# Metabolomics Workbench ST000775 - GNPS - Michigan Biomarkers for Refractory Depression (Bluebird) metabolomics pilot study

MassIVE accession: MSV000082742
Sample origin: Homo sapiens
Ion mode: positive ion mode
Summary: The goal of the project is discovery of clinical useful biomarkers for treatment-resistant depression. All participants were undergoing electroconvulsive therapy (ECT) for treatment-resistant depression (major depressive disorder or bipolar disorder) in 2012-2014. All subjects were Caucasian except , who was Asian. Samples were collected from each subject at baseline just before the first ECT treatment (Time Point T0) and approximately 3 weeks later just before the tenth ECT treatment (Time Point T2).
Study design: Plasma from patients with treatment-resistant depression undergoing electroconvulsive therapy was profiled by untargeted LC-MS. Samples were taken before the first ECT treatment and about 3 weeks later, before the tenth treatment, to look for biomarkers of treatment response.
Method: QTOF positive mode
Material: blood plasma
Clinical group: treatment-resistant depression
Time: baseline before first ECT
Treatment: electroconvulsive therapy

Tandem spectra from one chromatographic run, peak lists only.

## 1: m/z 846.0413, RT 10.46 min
> 25 %: 546.5631 549.4985 547.4813 537.4709 573.4962 548.4698 575.4939 | 5–25 %: 599.5067 575.5196 828.8173 828.8539 545.4630 601.5109 574.5040 572.5707 545.4410 252.2939 827.6810 828.7288 572.5184 548.6049 573.4771 252.2715 828.7085 | ≤ 5 %: 549.4746 548.4925

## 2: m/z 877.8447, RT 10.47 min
> 25 %: 578.5158 577.5101 603.5252 604.5291 579.5245 580.5277 576.5070 602.5221 860.7695 | 5–25 %: 575.5021 601.5187 605.5378 606.5422 874.9758 | ≤ 5 %: 842.7560 264.2404 265.2493 263.2357 266.2549 314.2785 340.2934 313.2738 240.2409 339.2886 239.2375

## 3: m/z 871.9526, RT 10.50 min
> 25 %: 563.5042 589.5185 603.5358 572.5784 577.5139 575.5043 574.4860 574.5950 565.5138 598.4920 854.7215 | 5–25 %: 591.5215 576.5086 854.8376 599.4995 600.5095 573.4909 854.8053 573.5242 854.7482 600.4897 597.5026 550.4890 252.2680 600.6122 597.4732 549.4847 869.0204 265.2534 601.5121 251.2447 250.2603 | ≤ 5 %: 591.5519 598.5938 239.2352 263.2485

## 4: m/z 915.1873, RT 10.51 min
> 25 %: 611.8790 610.8726 612.8853 613.8915 | 5–25 %: 609.8652 896.8688 | ≤ 5 %: 614.8948 912.4021 905.7528

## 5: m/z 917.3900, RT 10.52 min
> 25 %: 612.8834 613.8907 | 5–25 %: 611.8792 614.8950 | ≤ 5 %: 914.3962 610.9021

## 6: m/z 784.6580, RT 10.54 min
> 25 %: 784.6563 184.0735 369.3500 88.0770 | 5–25 %: 259.2357 161.1367 233.2251 147.1160 215.1761 185.0783 | ≤ 5 %: 287.2675 273.2631 301.2933 767.6533 538.4789 725.5115 579.5258 243.2088 782.0947 287.2830 511.4301 782.0245 229.1949

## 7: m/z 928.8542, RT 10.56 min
> 25 %: 911.7974 629.5430 628.5377 631.5597 655.5558 604.5367 578.5224 605.5436 627.5320 579.5259 630.5552 654.5540 603.5303 | 5–25 %: 599.5053 577.5155 626.5222 602.5244 601.5104 893.7803 600.5063 653.5511 633.5742 | ≤ 5 %: 315.2712 906.7481 925.8629 316.2734 339.2919 340.2963 625.5192 289.2537 290.2583 632.5707 925.8230 265.2554 910.7928 297.2591

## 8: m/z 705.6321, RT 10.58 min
> 25 %: 369.3552 705.6275 59.0628 | 5–25 %: 243.2110 161.1347 273.2516 257.2269 189.1570 261.2537 287.2758 229.1914 215.1806 175.1518 247.2537 463.3103 | ≤ 5 %: 147.1188 313.2987 137.1274 191.1816 233.2356 184.0813 259.2342 149.1265 385.3698 201.1618 195.0379 184.0736 233.2086 217.2052 247.2407 371.3520 368.1849 163.1581 151.1477 135.1197 299.2833

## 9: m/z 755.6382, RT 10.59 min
> 25 %: 369.3607 696.5809 695.5539 59.0647 738.5736 509.4577

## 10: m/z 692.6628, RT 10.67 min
> 25 %: 370.3556 371.3593 369.3519 | ≤ 5 %: 147.1167 675.5982 161.1331 135.1169 244.2137 162.1361 288.2792 243.2110 148.1203 175.1484 149.1316 260.2452 259.2395 233.2270 234.2295 287.2755 258.2285 369.1724 203.1795

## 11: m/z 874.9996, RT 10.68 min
> 25 %: 601.5185 575.5031 577.5186 | 5–25 %: 857.7614 603.5277 | ≤ 5 %: 263.2372 576.5065 265.2533 313.2740 339.2876 871.9456 839.7357 602.5211

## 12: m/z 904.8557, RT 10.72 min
> 25 %: 605.5422 604.5383 603.5294 607.5579 602.5231 606.5543 | 5–25 %: 887.7980 601.5176 631.5565 575.5006 630.5526 | ≤ 5 %: 901.9218 579.5279 578.5217 577.5153 869.7855 576.5061 265.2527 263.2379 266.2565 339.2909 629.5482 264.2414 340.2932 633.5766 341.3033

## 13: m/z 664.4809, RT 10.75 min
> 25 %: 369.3512 664.4753 | 5–25 %: 608.4100 552.3324 629.5293 161.1304 367.3452 496.2640 233.2247 | ≤ 5 %: 647.5073 647.5622 647.4506 647.5439 203.1905 496.2837 259.2485 440.2050 608.3732 257.2266 388.9709 384.1511 287.2964 215.1856 195.0437

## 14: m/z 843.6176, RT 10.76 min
> 25 %: 195.0365 | 5–25 %: 843.6183 | ≤ 5 %: 116.9679

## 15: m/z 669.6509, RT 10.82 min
> 25 %: 371.3590 370.3556 372.3608 | 5–25 %: 369.3518 | ≤ 5 %: 161.1324 162.1362 147.1171 148.1206 244.2143 260.2451 135.1173 149.1297 259.2372 176.1512 245.2189 175.1484 234.2306 258.2295 243.2114 248.2460 163.1411 288.2758 652.5967 136.1204 204.1832

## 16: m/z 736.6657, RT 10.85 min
> 25 %: 736.6551 369.3532 | 5–25 %: 88.0771 431.2859 701.5568 719.5511 719.6039 370.3451 447.2805 701.6085 701.5795 683.5477 719.6358 178.9997 719.3557 | ≤ 5 %: 195.0403 701.4301 683.5823 194.9916 701.7572 371.3621 611.2666 59.0635 368.2015 184.0737 611.2562 215.1764 62.0637 217.1950 161.1428 189.1878 187.1501 542.4792 233.2272 719.3840 247.2354

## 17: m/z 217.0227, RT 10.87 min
> 25 %: 217.0194 | 5–25 %: 98.9764 158.0139 | ≤ 5 %: 130.9070 71.9536 54.9885 155.0841 174.9700 111.0448 157.0157 173.0815 97.9934 200.0840

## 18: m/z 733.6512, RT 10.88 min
> 25 %: 733.6591 | 5–25 %: 59.0628 411.4109 | ≤ 5 %: 673.5735 195.0365 189.1646 184.0639 123.1164 715.6012 184.0822

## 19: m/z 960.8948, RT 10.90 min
> 25 %: 737.6451 943.8085 100.1120 | 5–25 %: 673.5121 645.5242 925.7880 415.3516 957.8069 | ≤ 5 %: 441.3762 957.7399 662.6024

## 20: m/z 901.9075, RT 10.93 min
> 25 %: 602.5200 604.5372 601.5172 884.7834 602.6214 603.5342 | 5–25 %: 884.8821 600.5081 | ≤ 5 %: 628.5501 599.4940 866.7363 619.5672 578.5068 578.5378 627.5196 898.8928

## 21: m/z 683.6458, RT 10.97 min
> 25 %: 369.3493 59.0624 666.4827 195.0396 610.4064 | 5–25 %: 429.0796 247.2443 666.4458 665.6354 341.0210 259.2389 386.3624 385.3866 384.3926 666.6498 665.6736 585.9581 205.1815 | ≤ 5 %: 226.1489 161.1354 623.3381 623.3628 121.0959 427.0036 410.3735 355.0710 229.1951 123.1272

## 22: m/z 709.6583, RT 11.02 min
> 25 %: 709.6583 59.0639 | ≤ 5 %: 594.5271 700.9345 133.0854 369.3676 195.0357 369.3472 221.1392 701.4668 237.0898 701.4318 445.3732 177.1095 707.3862 692.4365 692.9379 649.5845 592.1423 89.0620 175.1096 155.1020 409.3849 195.0495

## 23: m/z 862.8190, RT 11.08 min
> 25 %: 862.8085 589.5510 563.5367 565.5538 | 5–25 %: 845.7925 577.5172 591.5673 575.5015 603.5330 561.5234 | ≤ 5 %: 617.5844 605.5475

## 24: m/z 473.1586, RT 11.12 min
> 25 %: 237.0825 195.0359 | 5–25 %: 473.1576 116.9679 279.0946 | ≤ 5 %: 134.9788 152.9876

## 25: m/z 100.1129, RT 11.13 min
> 25 %: 55.0574 83.0877 100.1149 | ≤ 5 %: 53.0413 59.0636

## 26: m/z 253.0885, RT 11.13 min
> 25 %: 195.0367 116.9685 59.0630 | 5–25 %: 253.0897 134.9781 | ≤ 5 %: 193.0031 152.9895 114.9518 88.9369 150.9551

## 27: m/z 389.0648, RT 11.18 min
> 25 %: 195.0365 116.9687 | 5–25 %: 371.0550 389.0644 | ≤ 5 %: 134.9783 152.9898 329.0101

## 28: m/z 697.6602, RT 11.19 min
> 25 %: 582.5433 59.0628 | 5–25 %: 637.2999 327.2195 580.5299 680.4653 157.0198 582.5201 369.3474 329.2372 | ≤ 5 %: 369.3609 328.2354

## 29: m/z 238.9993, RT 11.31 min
> 25 %: 239.0010 116.9681 197.0418 163.0743 117.9705 196.0365 105.0337 | 5–25 %: 80.9478 195.0340 180.9763 222.1317 59.0501 88.9378 137.0022 118.9748 114.9527 | ≤ 5 %: 163.1067 77.0452 123.0841 62.9887 134.9778 133.0893 59.0624 118.9875 155.0860 135.9837 224.1192 117.0911 153.0845 138.9691 137.1153 133.0638 98.9729 115.9497 89.0606 106.9874

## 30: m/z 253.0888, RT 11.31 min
> 25 %: 195.0362 116.9683 59.0628 | 5–25 %: 253.0887 134.9786 | ≤ 5 %: 88.9375 114.9525 193.0020 152.9900 150.9556

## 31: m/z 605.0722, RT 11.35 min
> 25 %: 217.0165 411.0472 | 5–25 %: 605.0800

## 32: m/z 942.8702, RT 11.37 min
> 25 %: 645.6146 925.8640 669.6180 | 5–25 %: 643.6018 647.6341 599.4984 601.5209 369.3483 671.6429 | ≤ 5 %: 641.5655 573.4921 671.6162 59.0632 697.6731 647.6605 575.4966 575.5227 263.2426 673.6584 647.6783 939.8005 925.5771 643.6384 643.5663 907.8442 594.5138 88.0769 261.2257 925.6522

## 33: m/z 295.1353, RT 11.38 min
> 25 %: 237.0839 195.0364 116.9683 | 5–25 %: 134.9781 | ≤ 5 %: 295.1357 196.0389 152.9878 114.9532 59.0624 88.9383

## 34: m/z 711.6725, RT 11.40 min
> 25 %: 711.6804 59.0632 | 5–25 %: 195.0334 694.5892 237.0873 | ≤ 5 %: 179.2110 445.3838

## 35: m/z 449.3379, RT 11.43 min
> 25 %: 449.3385 59.0632 195.0364 | 5–25 %: 255.0943 116.9646 196.0370 253.0792 391.0776 389.2516 345.0072 254.9998 197.0370 388.9134 387.1008 213.0909 368.3416 165.0858 273.0254 255.2088 | ≤ 5 %: 432.2444 292.9980 279.0055 254.0973 337.3756 116.9758

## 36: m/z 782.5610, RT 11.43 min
> 25 %: 782.5646 | 5–25 %: 184.0736 | ≤ 5 %: 509.4546 523.4617 599.5014 537.4918 723.4963 551.5025 589.0940 395.0773 744.4719 729.6336 146.9836 184.0977 511.1463 481.4258 723.4641 723.5436 636.6541 599.5427 509.3752

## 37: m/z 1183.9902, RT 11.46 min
> 25 %: 1183.9949 429.3723 | 5–25 %: 445.3682 | ≤ 5 %: 1148.8635 1060.7476 991.8536 1150.9701 1116.7952 430.3848 487.4335 503.4335 989.9160 289.2980 485.4013 427.3633 369.3452 1123.7390 430.3651 488.4336 165.0899

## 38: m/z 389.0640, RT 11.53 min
> 25 %: 195.0363 116.9682 | 5–25 %: 371.0549 389.0639 | ≤ 5 %: 134.9789 152.9902 329.0075

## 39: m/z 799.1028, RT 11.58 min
> 25 %: 411.0473 217.0182 605.0732 | 5–25 %: 799.1022 | ≤ 5 %: 587.0647 393.0378

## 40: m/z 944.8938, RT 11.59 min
> 25 %: 944.8849 647.6321 645.6179 671.6330 | 5–25 %: 927.8721 601.5190 575.5033 | ≤ 5 %: 671.5744 673.6466 369.3429 643.6002 577.5302 647.7006 699.6653 941.8563 369.3618 573.5042 884.9100 866.8825 559.4694 603.5247 669.4726 589.5593 801.7461
